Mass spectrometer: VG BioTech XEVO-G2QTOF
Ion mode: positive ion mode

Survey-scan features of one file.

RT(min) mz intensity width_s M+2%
5.87 433.233 3.3e2 3 -
5.88 531.205 9.6e2 5 -
5.88 264.147 9.8e1 5 -
5.93 125.060 4.3e1 3 -
5.94 125.092 1.0e2 3 -
6.24 123.080 1.2e2 1 -
6.26 169.084 5.6e1 2 -
6.49 439.278 5.5e1 2 -
6.54 435.253 6.8e1 2 -
6.68 217.195 2.0e2 2 -
6.73 423.287 1.5e2 2 -
6.79 449.246 1.2e2 2 -
6.80 449.233 3.7e2 4 -
6.92 470.252 1.5e2 3 -
6.93 469.248 2.5e2 5 -
6.93 283.168 2.4e2 4 -
6.93 451.249 2.4e2 6 -
6.93 169.084 1.1e2 5 -
6.95 171.080 6.5e1 5 -
7.12 155.085 6.4e1 3 -
7.24 433.243 3.0e2 4 -
7.24 415.213 5.5e1 3 -
7.25 434.241 1.3e2 2 -
7.25 171.076 6.3e1 3 -
7.26 415.234 4.8e1 3 -
7.39 436.254 6.9e1 2 -
7.42 293.192 4.7e1 3 -
10.82 548.222 2.7e1 2 -
10.82 606.240 1.1e2 1 -
10.98 224.166 4.7e2 6 -
11.02 224.164 5.6e2 8 -
11.02 93.068 7.5e1 6 -
11.04 226.182 6.7e1 4 -
11.10 621.271 3.8e3 3 -
11.10 561.251 5.4e2 4 -
11.19 533.268 6.9e2 3 -
11.19 460.221 1.5e2 2 -
11.19 593.276 7.3e3 3 -
11.24 124.112 3.1e2 4 -
11.24 93.069 8.3e1 4 -
11.28 141.958 2.2e2 4 -
11.28 225.165 1.3e2 6 -
11.29 93.066 4.7e1 5 -
11.33 124.111 3.3e2 4 -
11.34 224.165 7.5e2 8 -
11.35 226.176 1.0e2 3 -
11.35 93.072 4.1e1 5 -
11.37 141.956 2.0e2 5 -
11.43 548.277 2.1e2 2 -
11.50 124.110 2.3e2 4 -
11.54 97.969 1.1e2 4 -
11.54 93.069 7.6e1 4 -
11.58 224.166 4.4e2 12 -
11.60 141.958 1.8e2 13 -
11.65 225.168 8.2e1 8 -
11.68 226.180 6.0e1 2 -
11.70 93.067 5.2e1 6 -
11.72 141.957 2.3e2 2 -
11.72 124.106 6.0e1 4 -
11.82 97.966 6.3e1 2 -
11.82 93.072 2.8e1 9 -
11.85 224.161 3.3e2 3 -
11.97 224.168 3.1e2 4 -
12.01 224.156 1.7e2 5 -
12.07 97.969 1.5e2 8 -
12.07 224.164 3.0e2 10 -
12.15 141.956 2.7e2 5 -
12.15 97.968 1.2e2 7 -
12.19 224.167 3.4e2 7 -
12.19 124.110 2.0e2 20 -
12.19 93.071 4.4e1 3 -
12.22 97.963 3.4e1 3 -
12.26 225.165 6.0e1 5 -
12.33 97.966 1.2e2 5 -
12.36 182.985 9.5e1 2 -
12.37 93.069 1.0e2 6 -
12.37 224.164 4.6e2 6 -
12.38 97.969 1.5e2 2 -
12.39 224.160 3.3e2 7 -
12.39 141.957 2.7e2 8 -
12.45 141.960 3.5e2 6 -
12.45 143.956 3.3e1 5 -
12.46 225.173 4.0e1 3 -
12.50 124.113 2.3e2 4 -
12.51 97.967 1.5e2 8 -
12.54 182.984 6.7e1 4 -
12.59 226.181 9.8e1 3 -
12.59 225.164 8.5e1 5 -
12.61 124.112 2.9e2 5 -
12.61 224.163 5.7e2 8 -
12.64 225.174 8.0e1 4 -
12.64 141.956 2.7e2 10 -
12.66 125.112 4.6e1 3 -
12.66 97.973 4.5e1 3 -
12.71 182.980 4.0e1 4 -
12.71 141.960 3.0e2 8 -
12.71 225.169 8.6e1 5 -
12.73 97.968 1.1e2 7 -
13.12 97.969 4.7e1 20 -
13.61 97.969 6.3e1 10 -
14.15 97.966 3.6e1 6 -
14.17 97.972 2.7e1 3 -
